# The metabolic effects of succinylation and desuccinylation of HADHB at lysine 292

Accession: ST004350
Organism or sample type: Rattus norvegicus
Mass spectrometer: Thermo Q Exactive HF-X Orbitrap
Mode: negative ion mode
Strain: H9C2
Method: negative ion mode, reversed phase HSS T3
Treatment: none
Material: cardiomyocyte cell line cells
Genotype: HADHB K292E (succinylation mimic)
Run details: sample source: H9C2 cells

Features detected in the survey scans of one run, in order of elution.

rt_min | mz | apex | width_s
2.22 | 240.9769 | 1.0e6 | 23
2.22 | 96.0081 | 9.8e5 | 25
2.22 | 305.0840 | 9.8e5 | 5
2.22 | 265.0654 | 9.1e5 | 5
2.22 | 304.1006 | 7.1e5 | 6
2.22 | 223.1018 | 6.0e5 | 7
2.22 | 344.0448 | 5.9e5 | 8
2.22 | 144.0734 | 4.3e5 | 22
2.23 | 239.0594 | 3.9e6 | 7
2.23 | 165.0546 | 1.4e6 | 12
2.23 | 224.1078 | 1.2e6 | 4
2.23 | 92.0242 | 1.1e6 | 7
2.23 | 482.9601 | 9.8e5 | 22
2.23 | 665.2855 | 9.4e5 | 4
2.23 | 243.0834 | 9.3e5 | 7
2.23 | 91.0289 | 9.2e5 | 6
2.23 | 82.0287 | 8.9e5 | 10
2.23 | 119.0685 | 8.3e5 | 5
2.23 | 136.0506 | 8.0e5 | 6
2.23 | 127.0504 | 7.5e5 | 15
2.23 | 499.1712 | 7.4e5 | 4
2.23 | 187.0607 | 6.7e5 | 24
2.23 | 124.0505 | 5.0e5 | 28
2.23 | 155.0339 | 4.9e5 | 67
2.24 | 116.0496 | 4.7e6 | 5
2.24 | 261.0409 | 4.0e6 | 6
2.24 | 323.0412 | 3.7e6 | 6
2.24 | 301.0582 | 3.2e6 | 7
2.24 | 142.0648 | 1.4e6 | 6
2.24 | 429.1550 | 1.2e6 | 3
2.24 | 554.1440 | 1.1e6 | 4
2.24 | 269.2113 | 9.3e5 | 175
2.24 | 241.0559 | 8.5e5 | 6
2.24 | 327.0662 | 7.7e5 | 9
2.24 | 149.0762 | 6.8e5 | 16
2.24 | 153.0186 | 4.7e5 | 12
2.24 | 135.0965 | 4.4e5 | 6
2.26 | 285.0853 | 3.7e6 | 7
2.26 | 174.0222 | 8.4e5 | 8
2.26 | 409.1512 | 5.8e5 | 7
2.27 | 253.0922 | 6.9e5 | 5
2.28 | 424.1032 | 9.0e5 | 7
2.28 | 402.1219 | 7.9e5 | 7
2.28 | 371.9936 | 6.9e5 | 14
2.28 | 338.0475 | 5.8e5 | 5
2.28 | 180.9890 | 4.6e5 | 4
2.28 | 227.1034 | 4.3e5 | 4
2.29 | 209.0451 | 8.4e5 | 10
2.29 | 119.0382 | 7.9e5 | 18
2.29 | 535.0868 | 7.2e5 | 8
2.29 | 430.0713 | 5.5e5 | 6
2.29 | 154.0502 | 5.1e5 | 23
2.31 | 408.0890 | 3.9e6 | 7
2.31 | 429.1335 | 2.1e6 | 7
2.31 | 392.1201 | 1.6e6 | 26
2.31 | 310.0448 | 8.3e5 | 8
2.31 | 338.9871 | 4.7e5 | 10
2.32 | 234.0082 | 5.0e6 | 6
2.32 | 181.0052 | 5.0e6 | 6
2.32 | 419.0522 | 4.4e6 | 4
2.32 | 298.0055 | 2.0e6 | 5
2.32 | 399.0703 | 1.1e6 | 4
2.32 | 259.9850 | 7.2e5 | 4
2.32 | 238.0033 | 5.5e5 | 3
2.33 | 162.0547 | 3.4e6 | 5
2.33 | 236.0056 | 3.2e6 | 5
2.33 | 174.0585 | 2.4e6 | 5
2.33 | 397.0719 | 1.8e6 | 5
2.33 | 407.1510 | 1.5e6 | 9
2.33 | 362.0386 | 6.8e5 | 7
2.33 | 375.9492 | 6.6e5 | 4
2.33 | 163.0391 | 6.1e5 | 14
2.33 | 399.9936 | 5.8e5 | 7
2.34 | 145.0495 | 3.4e6 | 47
2.34 | 350.0758 | 5.8e5 | 3
2.34 | 110.8980 | 5.0e5 | 16
2.34 | 283.9543 | 4.7e5 | 9
2.34 | 127.0753 | 4.5e5 | 7
2.34 | 170.8325 | 4.4e5 | 103
2.36 | 259.1291 | 2.0e6 | 7
2.36 | 271.9396 | 1.9e6 | 63
2.36 | 102.0266 | 9.3e5 | 176
2.36 | 133.0496 | 6.5e5 | 57
2.36 | 221.0244 | 6.2e5 | 35
2.36 | 136.0986 | 5.0e5 | 86
2.36 | 217.1071 | 3.8e5 | 10
2.37 | 110.0348 | 7.7e5 | 9
2.37 | 443.0194 | 5.7e5 | 21
2.37 | 140.0455 | 4.4e5 | 7
2.37 | 128.0401 | 3.7e5 | 47
2.37 | 163.0913 | 3.5e5 | 12
2.38 | 89.9948 | 3.9e5 | 11
2.38 | 79.9561 | 3.5e5 | 7
2.39 | 449.1841 | 4.5e6 | 7
2.39 | 131.0586 | 1.7e6 | 7
2.39 | 214.8834 | 5.7e5 | 28
2.39 | 184.0609 | 5.7e5 | 94
2.39 | 160.0605 | 4.8e5 | 34
2.39 | 183.0770 | 4.4e5 | 5
2.39 | 175.0606 | 4.3e5 | 12
